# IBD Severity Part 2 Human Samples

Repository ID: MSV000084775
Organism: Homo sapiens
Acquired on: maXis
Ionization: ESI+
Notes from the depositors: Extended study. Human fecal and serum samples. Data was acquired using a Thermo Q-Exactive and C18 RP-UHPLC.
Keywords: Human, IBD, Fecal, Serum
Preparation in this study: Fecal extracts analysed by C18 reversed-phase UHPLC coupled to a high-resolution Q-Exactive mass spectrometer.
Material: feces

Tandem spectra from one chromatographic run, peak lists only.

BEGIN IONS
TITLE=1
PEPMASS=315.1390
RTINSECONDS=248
81.0696 83
82.0628 67
93.0716 55
110.0591 374
124.0753 590
125.0821 999
126.0894 355
206.0509 58
209.0660 50
221.1080 58
238.0648 58
241.0667 57
249.1606 59
255.1054 110
315.1360 72
END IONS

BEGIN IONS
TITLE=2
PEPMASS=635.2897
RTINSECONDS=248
72.0797 51
167.0798 63
214.1196 52
229.1519 71
285.1227 51
303.1662 89
323.1765 60
343.1578 171
344.1686 114
345.1433 202
387.1288 999
388.1345 249
389.1489 94
408.6919 54
411.1245 53
421.1136 52
469.2393 73
480.2104 58
506.7020 53
507.1897 82
509.2164 56
512.2129 566
513.2142 249
514.2354 70
515.2242 64
516.1827 60
516.2346 57
582.2919 52
591.3002 158
593.3069 62
602.0188 60
613.3009 71
615.2953 164
616.2812 77
632.2801 55
632.3208 56
END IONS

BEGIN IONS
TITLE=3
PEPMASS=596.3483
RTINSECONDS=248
343.1649 395
344.1714 999
345.1730 360
346.1764 45
468.2478 214
469.2543 183
470.2590 57
593.3312 360
594.3350 147
END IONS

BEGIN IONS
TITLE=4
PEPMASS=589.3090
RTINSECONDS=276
299.1387 68
333.1818 51
343.1655 123
344.1735 37
346.1923 122
347.1923 35
348.2062 254
349.2119 49
392.1972 150
393.2056 27
394.2107 27
405.2038 77
406.2114 138
407.2184 78
421.2349 217
422.2387 50
447.2196 70
448.2223 24
450.2005 29
462.2023 61
463.2065 55
464.2172 999
465.2242 915
466.2309 477
467.2384 138
589.3023 301
END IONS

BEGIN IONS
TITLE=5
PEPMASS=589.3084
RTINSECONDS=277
299.1388 66
301.1538 35
333.1827 60
343.1639 43
346.1913 102
347.1960 24
348.2080 199
349.2095 51
392.1971 108
393.2007 30
405.2046 62
406.2122 195
407.2183 39
421.2355 186
422.2383 63
447.2155 73
448.2181 21
450.2002 22
462.2026 26
463.2109 21
464.2182 999
465.2240 781
466.2308 350
467.2348 84
571.2904 25
589.3012 235
END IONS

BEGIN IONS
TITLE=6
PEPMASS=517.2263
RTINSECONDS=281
84.0801 77
123.0426 41
129.0982 46
130.0870 140
142.9373 999
144.9311 38
147.1147 96
152.1106 40
170.0770 42
187.1094 40
223.1380 40
279.1237 42
339.2665 42
377.0142 46
386.1364 39
436.1847 39
485.3721 105
503.3857 245
515.3305 41
517.2260 42
END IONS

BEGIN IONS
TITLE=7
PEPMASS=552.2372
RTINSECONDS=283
158.0920 42
175.1182 47
201.1600 44
262.9709 33
321.2616 31
370.0835 26
379.2102 27
395.2214 57
411.2039 28
413.2369 31
414.2373 40
431.2427 35
447.2406 101
449.2598 28
479.3110 34
493.1940 28
494.1901 26
496.3407 30
511.2054 85
512.2024 37
524.1892 36
527.2015 82
531.3853 51
549.3226 29
549.4006 999
550.4043 501
552.2384 26
END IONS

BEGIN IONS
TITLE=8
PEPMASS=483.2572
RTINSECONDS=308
102.0936 53
103.0378 56
162.1122 999
163.1148 67
214.9157 54
322.1431 127
424.1790 202
464.2532 60
END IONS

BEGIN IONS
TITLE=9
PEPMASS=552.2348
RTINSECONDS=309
107.0843 46
117.9951 40
121.0998 42
135.1179 46
266.9847 48
287.1404 46
337.1628 52
353.1808 37
367.0720 41
375.2042 39
395.2254 349
396.2347 187
413.2344 999
414.2417 185
415.2377 65
431.2474 473
432.2501 73
449.2551 60
493.1919 666
494.1903 211
495.1923 123
496.1965 47
511.2074 717
512.2036 188
513.2020 57
529.2119 641
530.2156 108
531.2269 79
547.2183 114
549.3842 50
550.3692 37
END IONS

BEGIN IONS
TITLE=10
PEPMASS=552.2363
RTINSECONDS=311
95.0849 88
107.0844 58
121.0996 51
147.1177 56
159.1175 42
201.1649 46
215.1795 81
272.9972 52
303.1201 42
319.1526 51
395.2253 584
395.2896 63
396.2235 84
413.2371 999
414.2399 345
415.2436 72
431.2458 375
432.2500 147
447.2440 54
449.2505 61
449.3051 40
450.2632 47
493.1955 658
494.1949 244
495.1952 63
511.2034 878
512.2053 200
513.2079 96
516.3099 116
517.3231 57
529.2132 797
530.2171 267
534.3194 78
547.2271 150
548.2340 55
549.2271 54
END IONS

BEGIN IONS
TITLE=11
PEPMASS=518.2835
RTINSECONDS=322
84.9565 27
180.1000 36
354.1479 26
395.2238 337
396.2303 45
397.2737 41
413.2370 476
414.2402 163
415.2394 28
431.2457 891
432.2498 283
433.2511 51
435.2460 24
449.2574 760
450.2607 167
451.2788 38
465.2542 28
467.1791 32
467.2664 999
468.2723 206
469.2790 67
485.2778 45
END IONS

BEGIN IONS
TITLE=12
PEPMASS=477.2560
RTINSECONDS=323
107.0482 54
125.0906 69
149.1352 72
257.0894 72
341.1716 55
359.0813 66
395.2275 543
396.2273 90
413.2384 511
414.2432 322
431.2465 999
432.2471 255
437.1736 57
449.2567 550
450.2596 80
467.2679 433
468.2725 95
475.3411 544
END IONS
